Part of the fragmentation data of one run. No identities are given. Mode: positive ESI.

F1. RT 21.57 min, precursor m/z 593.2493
177.0867 58
189.0933 26
191.1059 25
229.1234 22
299.1929 41
301.2152 22
315.1949 20
533.2486 100
534.2529 22
539.1154 24

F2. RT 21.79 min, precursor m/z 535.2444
133.1024 100

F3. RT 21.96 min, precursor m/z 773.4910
259.2100 12
333.2426 12
335.2565 23
335.3168 10
351.2490 9
593.4438 8
611.4572 100
612.4702 42
737.4855 10
757.5642 8

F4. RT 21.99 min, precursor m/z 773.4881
259.2043 21
333.2387 9
335.2565 24
336.2594 9
593.4968 8
611.4691 100
612.4657 36
613.4595 19
737.4781 7
755.5240 11

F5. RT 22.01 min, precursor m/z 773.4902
241.1967 10
259.2037 29
333.2405 14
335.2529 27
336.2650 9
351.2628 7
593.4271 6
611.4603 100
612.4708 39
756.5019 7

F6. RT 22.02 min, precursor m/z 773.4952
241.1952 8
259.2074 18
333.2422 20
334.2492 7
335.2597 26
336.2586 9
611.4631 100
612.4643 44
613.4732 9
755.5231 7

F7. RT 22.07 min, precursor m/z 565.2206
71.0832 84
81.1175 91
235.1317 78
273.1616 78
489.3860 83
505.2383 84
537.2474 100
548.4312 88

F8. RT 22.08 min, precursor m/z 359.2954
67.0547 23
69.0683 20
71.0848 85
81.0694 39
83.0855 34
85.1007 75
95.0860 100
97.1000 31
109.1005 45
123.1163 22

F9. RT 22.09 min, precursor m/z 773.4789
259.2056 26
261.2208 6
329.2812 5
333.2427 17
335.2593 22
336.2600 9
611.4663 100
612.4619 50
613.4775 12
755.5343 7

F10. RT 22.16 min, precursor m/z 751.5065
161.1291 10
241.2021 13
259.2038 57
260.2108 18
313.2675 41
314.2855 9
333.2479 24
589.4822 100
590.4874 35
591.4960 11

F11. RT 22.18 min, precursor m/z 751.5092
147.1176 15
259.2039 76
260.2123 10
313.2740 72
314.2750 21
333.2442 39
334.2382 13
589.4768 100
590.4939 41
590.6153 12

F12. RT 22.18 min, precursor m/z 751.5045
241.2034 8
259.2068 45
260.2031 13
313.2711 40
314.2717 10
333.2423 32
589.4752 100
590.4838 63
590.6060 9
734.5388 7

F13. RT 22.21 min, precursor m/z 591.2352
91.0611 24
177.0904 100
178.1073 23
191.1066 22
259.2104 53
260.2057 37
299.2004 35
301.2217 73
313.1893 27
313.2713 31

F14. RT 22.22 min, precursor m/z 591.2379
133.1042 19
177.0911 94
191.1043 29
259.2008 58
273.1413 24
299.1980 40
301.2119 100
313.2039 26
313.2623 29
333.2365 32

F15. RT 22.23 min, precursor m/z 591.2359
177.0891 100
191.1079 16
259.2025 14
259.2381 11
275.1578 12
297.1882 13
299.1980 19
301.2169 64
313.2741 10
559.2271 11

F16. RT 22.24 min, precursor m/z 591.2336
109.0989 14
163.0809 12
177.0921 100
189.0955 11
191.1035 18
259.2026 16
299.1994 17
301.2165 76
302.2284 21
313.2727 11

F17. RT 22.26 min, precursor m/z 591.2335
177.0899 100
191.1086 22
205.1210 15
231.1365 13
259.2029 16
275.1596 13
283.2037 14
299.2017 20
301.2169 56
313.1811 13

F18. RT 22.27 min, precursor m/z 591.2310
109.1015 12
163.0783 13
177.0908 100
191.1033 22
259.1978 14
273.1479 31
273.1852 13
295.1698 23
299.1998 23
301.2150 94

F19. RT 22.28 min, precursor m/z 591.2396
145.1007 10
177.0907 100
191.1026 27
245.1459 12
259.2076 15
273.1516 12
275.1621 11
299.1933 11
301.2171 35
313.1755 12

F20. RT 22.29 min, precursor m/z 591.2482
177.0897 18
189.0900 4
191.1053 6
205.1218 5
231.1380 4
259.2047 8
275.1580 4
301.2096 18
313.1783 6
591.2551 100

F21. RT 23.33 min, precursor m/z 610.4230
123.1150 16
175.0715 23
177.0915 19
189.0863 26
191.1051 19
217.1227 21
243.1409 19
297.1819 100
298.1871 17
299.2014 81

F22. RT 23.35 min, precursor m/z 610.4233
109.1018 13
123.1155 24
175.0766 17
177.0883 16
189.0948 12
243.1356 21
297.1864 62
299.1997 100
300.2047 19
301.2138 14

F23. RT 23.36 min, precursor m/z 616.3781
149.1507 71
191.0972 66
299.1983 68
377.1921 68
505.3141 100
614.3420 71

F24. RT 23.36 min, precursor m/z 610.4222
123.1173 19
163.0724 12
175.0729 25
177.0889 40
189.0884 24
191.1087 13
243.1363 22
297.1836 39
299.1992 100
300.1972 31

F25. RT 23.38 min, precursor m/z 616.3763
211.0768 66
255.2085 100
588.2729 67
614.3632 62

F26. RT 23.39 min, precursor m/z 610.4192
123.1173 21
175.0764 22
177.0908 27
189.0926 14
229.1228 14
243.1376 20
297.1849 20
299.2006 100
300.2089 14
301.2216 11

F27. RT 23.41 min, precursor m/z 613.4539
95.0905 37
109.1076 63
175.1530 34
230.1267 32
244.1418 42
299.2049 100
300.2018 79
335.2585 46
337.2670 47
595.4531 34

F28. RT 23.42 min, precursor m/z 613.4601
69.0777 42
81.0668 43
109.1012 72
123.1186 45
243.1427 58
261.2191 50
299.2105 100
300.1995 80
335.2518 91
489.3517 43

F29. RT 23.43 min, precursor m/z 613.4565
81.0687 42
95.0872 61
109.1021 50
123.1185 46
261.2207 51
299.2030 58
300.2084 100
335.2615 81
595.4654 42
596.4614 61

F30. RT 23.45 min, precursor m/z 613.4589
95.0881 64
109.0976 76
123.1161 49
259.2050 55
300.2053 85
333.2415 54
335.2617 81
337.2765 100
489.3903 46
595.4601 86

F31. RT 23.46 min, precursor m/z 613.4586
109.0984 48
137.1326 45
161.1348 50
259.2000 63
261.2169 71
299.2126 61
300.2070 60
335.2575 100
337.2658 84
595.4626 85

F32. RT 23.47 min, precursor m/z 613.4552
123.1174 34
135.1182 32
259.2036 48
261.2197 69
299.2024 39
300.2069 51
333.2375 41
335.2570 100
337.2787 35
595.4749 60

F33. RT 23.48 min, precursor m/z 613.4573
81.0687 27
109.1011 33
147.1130 20
259.2036 51
261.2250 38
300.2082 28
301.2224 20
335.2580 100
337.2735 46
595.4646 33

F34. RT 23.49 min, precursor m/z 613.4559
81.0681 53
95.0868 36
109.0974 46
261.2246 76
333.2416 38
335.2604 100
337.2671 41
595.4657 49
595.5250 36
596.4713 33

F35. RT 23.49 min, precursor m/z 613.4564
109.1023 35
149.1349 52
259.2035 33
261.2213 42
281.2118 38
333.2392 42
335.2521 100
337.2714 58
595.4641 46
595.5349 38

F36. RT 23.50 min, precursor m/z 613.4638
95.0843 46
123.1179 52
161.1319 48
259.2082 44
261.2199 64
300.1963 49
335.2576 100
337.2694 90
338.2727 41
595.4722 88

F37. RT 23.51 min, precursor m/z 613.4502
95.0884 37
109.0994 35
259.2027 42
261.2239 59
333.2384 36
335.2563 100
336.2586 34
337.2707 62
489.3616 29
595.4632 42

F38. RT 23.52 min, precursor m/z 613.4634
135.1150 23
259.2023 29
261.2199 38
333.2516 35
335.2609 100
337.2735 51
347.2595 24
595.4653 65
595.5240 26
596.4705 27

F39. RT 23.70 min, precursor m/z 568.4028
93.0701 45
119.0847 68
133.1008 46
145.1027 75
159.1138 39
175.1464 44
185.1299 53
338.2668 100
476.3609 80
477.3631 40

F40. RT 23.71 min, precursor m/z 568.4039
107.0846 48
119.0861 68
121.0994 46
145.1017 68
175.1489 42
185.1307 40
209.1279 36
338.2601 100
430.3227 43
476.3572 44

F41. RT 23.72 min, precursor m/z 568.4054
119.0859 55
121.0996 54
133.1015 61
145.1014 90
175.1467 50
185.1307 44
187.1436 43
338.2596 100
430.3217 52
476.3639 51

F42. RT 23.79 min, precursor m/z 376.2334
209.1562 40
215.1783 49
292.1978 100
293.1814 69
302.1857 99
303.1890 40

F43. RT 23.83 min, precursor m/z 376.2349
208.1365 35
209.1358 34
218.1280 34
292.2096 45
293.1868 50
302.1845 100
358.2658 48

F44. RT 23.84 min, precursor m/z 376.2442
209.1256 38
292.2031 67
293.1945 50
294.1794 39
302.1891 100
359.2540 24

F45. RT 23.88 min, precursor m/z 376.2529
209.1235 47
218.1557 34
292.1939 47
293.1867 49
293.2805 45
302.1818 100
303.2061 44

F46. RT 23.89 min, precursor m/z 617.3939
301.2457 34
302.2197 34
584.3277 34
615.3877 100

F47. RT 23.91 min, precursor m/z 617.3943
210.1271 70
283.1928 100
287.2432 84
615.4028 89

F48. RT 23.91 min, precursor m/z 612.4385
123.1177 12
175.0721 21
177.0920 16
189.0888 10
215.1081 12
243.1380 25
281.1964 9
299.1988 100
300.2035 27
301.2111 19

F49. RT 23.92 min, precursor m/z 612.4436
109.1017 9
123.1163 13
175.0720 18
177.0886 18
189.0934 22
201.0950 7
243.1394 15
299.1995 100
300.2017 22
301.2165 14

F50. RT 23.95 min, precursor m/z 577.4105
175.0744 10
177.0893 30
189.0908 12
215.1016 11
229.1155 12
241.1257 12
297.1853 11
299.2002 100
300.2027 28
301.2094 15

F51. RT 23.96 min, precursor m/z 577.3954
175.0759 21
177.0913 21
189.0954 11
201.0898 10
229.1217 11
243.1424 20
297.1842 8
299.2002 100
300.2076 16
301.2248 8

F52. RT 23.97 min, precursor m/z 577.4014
123.1188 13
175.0756 14
177.0885 23
189.0883 17
241.1200 13
243.1348 14
267.2132 13
297.1875 12
299.2003 100
300.1993 31

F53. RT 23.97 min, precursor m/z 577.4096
109.1006 13
123.1169 13
175.0755 24
177.0931 26
189.0965 13
201.1205 13
241.1214 18
243.1411 20
299.2027 100
300.2011 27

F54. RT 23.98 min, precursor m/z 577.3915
123.1158 11
175.0758 15
177.0899 22
189.0894 19
217.1235 11
241.1228 14
297.1849 13
299.1988 100
300.2054 22
301.2104 13

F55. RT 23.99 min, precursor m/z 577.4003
123.1164 12
175.0755 13
177.0906 22
189.0903 11
191.1071 18
243.1350 7
297.1786 18
299.1987 100
300.2003 19
301.2142 11

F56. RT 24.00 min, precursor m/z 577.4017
123.1121 12
163.0763 12
175.0738 9
177.0925 24
189.0869 17
201.0927 8
297.1852 16
299.2023 100
300.2030 32
301.2137 11

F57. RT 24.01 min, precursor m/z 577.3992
123.1181 7
175.0764 12
177.0904 23
217.1193 8
229.1202 9
241.1191 11
243.1376 9
299.2007 100
300.2027 23
301.2138 11

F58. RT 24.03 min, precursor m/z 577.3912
123.1175 9
175.0738 13
177.0915 13
189.0895 12
229.1158 8
243.1383 14
297.1838 7
299.2021 100
300.2058 24
301.2119 13

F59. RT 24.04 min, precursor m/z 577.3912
175.0696 16
177.0961 18
189.0898 11
229.1264 14
241.1124 9
257.1507 9
297.1945 9
299.2008 100
300.2051 29
301.2121 13

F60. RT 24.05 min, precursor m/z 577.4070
123.1148 8
175.0750 14
177.0916 21
191.1095 7
201.0945 8
241.1188 11
297.1910 7
299.1997 100
300.2019 23
301.2121 14

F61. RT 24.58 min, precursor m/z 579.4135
177.0902 10
187.0691 8
189.0851 8
229.1055 12
241.1444 11
243.1411 9
297.1888 12
298.1792 8
299.2018 100
300.2054 12

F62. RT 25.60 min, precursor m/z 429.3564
83.0821 9
95.0880 5
149.0962 12
163.1063 14
165.0918 100
166.0897 6
175.1113 6
177.0853 6
205.1212 10
219.1369 6

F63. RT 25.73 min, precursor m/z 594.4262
109.1040 15
123.1144 16
163.0741 13
175.0725 18
177.0900 17
189.0891 28
229.1214 14
243.1359 33
299.2009 100
300.2046 25

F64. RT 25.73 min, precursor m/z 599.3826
489.3053 100

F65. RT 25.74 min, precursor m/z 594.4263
109.1012 21
175.0767 30
177.0893 17
189.0885 17
203.1048 12
217.1219 12
229.1193 26
243.1388 29
299.1983 100
300.1990 23

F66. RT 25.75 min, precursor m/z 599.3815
210.0889 100
489.2926 96

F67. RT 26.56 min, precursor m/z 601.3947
491.4470 67
599.4333 100

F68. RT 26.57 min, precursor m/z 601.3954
599.4041 100
599.4680 62
599.6686 50

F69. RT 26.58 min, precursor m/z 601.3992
177.0972 45
556.9860 45
599.3887 100

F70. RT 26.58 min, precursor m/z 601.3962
599.4116 100

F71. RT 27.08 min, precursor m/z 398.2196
398.2425 100

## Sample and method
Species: Eremophila duttonii
Mass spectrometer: micrOTOF-Q II
Preparation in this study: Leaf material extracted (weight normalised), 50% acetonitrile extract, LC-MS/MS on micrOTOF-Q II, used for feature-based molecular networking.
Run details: phylogenetic clade: h; material: leaf extract; setting: eremean
Study: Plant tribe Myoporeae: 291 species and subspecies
